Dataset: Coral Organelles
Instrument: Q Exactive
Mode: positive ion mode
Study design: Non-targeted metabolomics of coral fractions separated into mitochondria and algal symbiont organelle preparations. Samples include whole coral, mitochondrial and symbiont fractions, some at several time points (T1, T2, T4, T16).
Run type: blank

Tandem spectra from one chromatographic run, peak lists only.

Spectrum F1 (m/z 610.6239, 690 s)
310.307 100 | 282.278 75 | 299.305 46 | 327.331 29 | 309.323 27 | 311.314 25 | 281.296 18 | 565.565 18 | 283.280 13 | 282.244 12
300.313 10 | 566.573 9 | 226.948 7 | 132.986 5 | 325.368 5 | 378.001 5 | 158.959 5 | 541.298 5

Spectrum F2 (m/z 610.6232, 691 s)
282.278 100 | 310.308 81 | 327.335 39 | 299.305 31 | 311.311 27 | 281.294 23 | 309.325 23 | 283.279 22 | 565.561 12 | 328.336 8
300.301 7 | 277.137 5 | 566.570 5 | 213.010 4 | 205.030 4 | 284.286 4 | 199.023 4

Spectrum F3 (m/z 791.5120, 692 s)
587.549 100 | 158.965 54 | 226.953 47 | 588.547 35 | 589.549 9 | 587.418 9 | 137.057 9 | 355.125 8 | 101.061 7 | 132.101 7
331.056 7 | 309.033 7 | 247.057 7 | 229.046 6 | 523.026 6 | 330.103 6 | 180.919 6 | 426.797 6

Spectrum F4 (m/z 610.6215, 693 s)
282.277 100 | 310.310 86 | 299.305 20 | 327.333 15 | 283.284 15 | 309.322 14 | 311.315 12 | 565.569 11 | 282.244 10 | 281.292 9
300.309 8 | 328.338 7 | 158.963 7 | 566.568 4

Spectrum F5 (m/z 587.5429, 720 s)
587.548 100 | 226.950 12 | 163.001 12 | 158.962 11 | 191.027 8 | 337.085 7 | 336.820 7 | 524.964 7 | 217.087 7 | 273.066 7
316.978 6 | 490.048 6 | 388.099 5 | 184.890 5 | 195.093 5 | 175.074 5 | 215.055 5 | 343.184 5

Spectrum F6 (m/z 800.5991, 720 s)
800.604 100 | 104.106 38 | 226.948 23 | 132.100 23 | 158.963 8 | 414.193 8 | 362.124 7 | 386.967 7 | 646.992 7 | 190.041 7
204.983 7 | 356.376 7 | 595.070 7 | 578.107 6 | 322.979 6 | 569.290 6 | 218.919 6 | 383.192 6

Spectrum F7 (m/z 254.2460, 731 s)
212.237 100 | 213.241 27 | 211.224 12 | 254.249 10 | 214.123 9 | 184.052 7 | 156.171 6 | 173.086 6 | 111.122 6 | 184.893 6
124.116 6 | 252.085 6 | 190.016 5 | 139.111 5 | 193.132 5 | 179.113 5

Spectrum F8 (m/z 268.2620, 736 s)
226.253 100 | 268.263 19 | 189.113 15 | 227.256 14 | 230.137 10 | 224.240 8 | 128.149 8 | 184.889 6 | 212.095 6 | 209.188 6
146.069 6 | 137.132 6 | 209.232 6 | 229.966 5 | 148.071 5 | 251.106 5

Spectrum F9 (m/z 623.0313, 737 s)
540.006 100 | 623.033 78 | 477.989 40 | 558.014 33 | 475.994 21 | 455.987 19 | 393.971 17 | 541.007 15 | 413.977 14 | 331.952 13
415.974 10 | 289.940 9 | 351.960 9 | 125.990 7 | 457.983 6 | 395.969 6 | 353.958 5 | 373.971 5

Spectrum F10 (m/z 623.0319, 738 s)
540.006 100 | 623.033 85 | 558.016 46 | 477.989 43 | 393.972 32 | 475.992 26 | 455.985 23 | 331.956 18 | 541.002 18 | 415.968 17
413.973 16 | 353.951 11 | 287.945 11 | 351.954 10 | 247.934 9 | 456.992 8 | 125.993 8 | 457.988 8

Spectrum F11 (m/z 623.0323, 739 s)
540.007 100 | 623.033 85 | 477.989 45 | 558.019 27 | 475.992 26 | 393.968 23 | 455.981 21 | 413.978 17 | 415.973 14 | 541.016 12
331.955 10 | 289.943 9 | 290.928 8 | 478.984 7 | 457.985 7 | 351.961 6 | 353.950 6 | 333.951 6

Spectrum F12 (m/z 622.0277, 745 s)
622.030 100 | 540.006 17 | 477.988 7 | 558.015 6 | 393.970 4 | 455.987 4 | 475.996 3 | 413.976 3 | 415.971 3 | 541.012 2
331.954 2 | 351.956 2 | 457.984 1 | 289.942 1 | 287.943 1 | 395.970 1 | 373.963 1 | 353.955 1

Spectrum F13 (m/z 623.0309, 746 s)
540.005 100 | 623.031 86 | 477.988 43 | 558.017 33 | 393.969 25 | 475.992 25 | 455.988 20 | 415.973 16 | 413.976 13 | 331.952 12
351.960 12 | 541.007 11 | 289.940 8 | 269.937 6 | 457.985 6 | 353.956 5 | 478.988 5 | 309.951 5

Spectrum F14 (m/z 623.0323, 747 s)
540.011 100 | 623.038 100 | 477.995 40 | 558.022 34 | 475.998 24 | 393.976 20 | 455.993 20 | 413.981 17 | 415.974 16 | 331.956 14
541.017 12 | 351.963 11 | 289.943 8 | 290.927 8 | 457.984 7 | 287.950 6 | 478.992 6 | 329.959 5

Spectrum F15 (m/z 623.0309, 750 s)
540.006 100 | 623.033 88 | 477.988 43 | 558.016 33 | 393.971 27 | 475.994 27 | 455.985 22 | 415.972 17 | 413.977 15 | 331.952 13
541.010 12 | 351.959 9 | 289.944 7 | 353.953 6 | 373.963 6 | 395.969 5 | 478.988 5 | 457.985 5

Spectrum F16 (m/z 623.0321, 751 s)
540.006 100 | 623.033 88 | 477.989 39 | 558.016 34 | 475.992 21 | 393.969 21 | 455.987 19 | 413.977 19 | 331.953 14 | 415.972 14
351.959 12 | 541.009 11 | 457.981 7 | 289.943 7 | 329.959 5 | 353.954 5 | 287.946 5 | 290.929 5

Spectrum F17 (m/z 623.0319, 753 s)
540.005 100 | 623.031 100 | 477.987 39 | 558.016 30 | 475.992 24 | 455.984 22 | 393.968 20 | 413.975 16 | 541.007 15 | 415.971 12
331.954 10 | 351.958 7 | 457.980 7 | 289.941 7 | 269.935 5 | 287.947 5 | 329.959 5 | 290.927 5

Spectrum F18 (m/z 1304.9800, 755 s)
701.965 100 | 703.967 41 | 702.966 18 | 1304.989 17 | 683.957 15 | 711.959 12 | 704.972 10 | 685.946 6 | 684.960 5 | 622.023 4
724.978 4

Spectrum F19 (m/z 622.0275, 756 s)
622.030 100 | 540.008 17 | 477.990 6 | 558.018 5 | 475.993 4 | 393.971 4 | 455.987 3 | 413.978 2 | 415.973 2 | 331.954 2
541.010 2 | 289.943 1 | 457.986 1 | 351.961 1 | 291.939 1 | 353.955 1 | 349.964 1 | 395.964 1

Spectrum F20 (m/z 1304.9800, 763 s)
701.962 100 | 703.963 38 | 683.950 14 | 702.966 12 | 1304.970 11 | 711.959 8 | 622.035 6 | 685.954 6 | 726.979 6 | 713.953 5
724.980 4

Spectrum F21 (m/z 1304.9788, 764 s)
701.961 100 | 703.962 52 | 1304.989 17 | 683.950 15 | 702.968 13 | 711.956 10 | 685.949 7 | 713.955 6 | 704.963 6 | 622.027 4

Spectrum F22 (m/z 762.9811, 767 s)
677.958 100 | 602.024 77 | 739.966 63 | 721.956 58 | 695.975 45 | 540.004 32 | 696.970 24 | 622.023 17 | 547.933 17 | 647.962 17
598.012 16 | 678.967 15 | 695.904 13 | 740.957 13 | 635.928 12 | 675.969 12 | 477.984 11 | 518.997 10

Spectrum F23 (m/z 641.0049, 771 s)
602.015 100 | 566.860 20 | 248.919 20 | 613.367 20 | 622.042 19 | 573.742 17 | 197.006 16 | 478.710 16 | 495.174 16 | 570.221 16
582.029 15 | 311.948 14 | 280.934 14 | 310.987 14 | 394.801 14 | 541.033 14 | 156.952 14 | 330.952 13

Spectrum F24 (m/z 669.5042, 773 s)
622.030 100 | 623.027 12 | 602.018 10 | 540.000 4

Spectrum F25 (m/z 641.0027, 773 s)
602.022 100 | 622.031 18 | 603.032 15 | 337.730 14 | 559.027 13 | 432.789 13 | 525.757 12 | 390.746 11 | 540.732 10

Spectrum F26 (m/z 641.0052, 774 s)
602.031 100 | 557.998 14 | 582.026 14 | 524.791 13 | 425.744 11 | 540.008 11 | 538.013 11 | 501.167 11 | 556.871 11 | 621.019 11
435.808 10 | 603.023 10

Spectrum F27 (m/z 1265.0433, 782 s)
644.010 100 | 645.016 19 | 622.019 12 | 643.933 5 | 1037.450 4

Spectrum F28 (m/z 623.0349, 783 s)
540.006 100 | 623.032 80 | 477.989 38 | 558.016 34 | 475.993 24 | 393.970 23 | 455.988 22 | 413.977 16 | 415.972 15 | 331.953 13
541.010 13 | 351.961 9 | 457.983 8 | 289.943 7 | 353.957 6 | 291.939 5 | 373.964 5 | 309.948 4

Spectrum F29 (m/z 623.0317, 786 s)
540.006 100 | 623.031 86 | 477.989 43 | 558.017 35 | 475.994 26 | 455.986 23 | 393.970 23 | 413.975 16 | 415.972 15 | 541.007 13
331.953 13 | 351.959 10 | 457.983 8 | 289.943 7 | 353.956 6 | 290.927 6 | 478.988 5 | 287.946 5

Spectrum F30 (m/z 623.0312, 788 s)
623.033 100 | 540.008 96 | 477.991 43 | 558.017 33 | 475.996 22 | 393.970 22 | 455.987 19 | 413.977 18 | 415.971 13 | 541.009 11
331.957 11 | 289.943 8 | 351.961 7 | 457.980 7 | 125.992 5 | 478.994 5 | 287.948 5 | 353.956 5
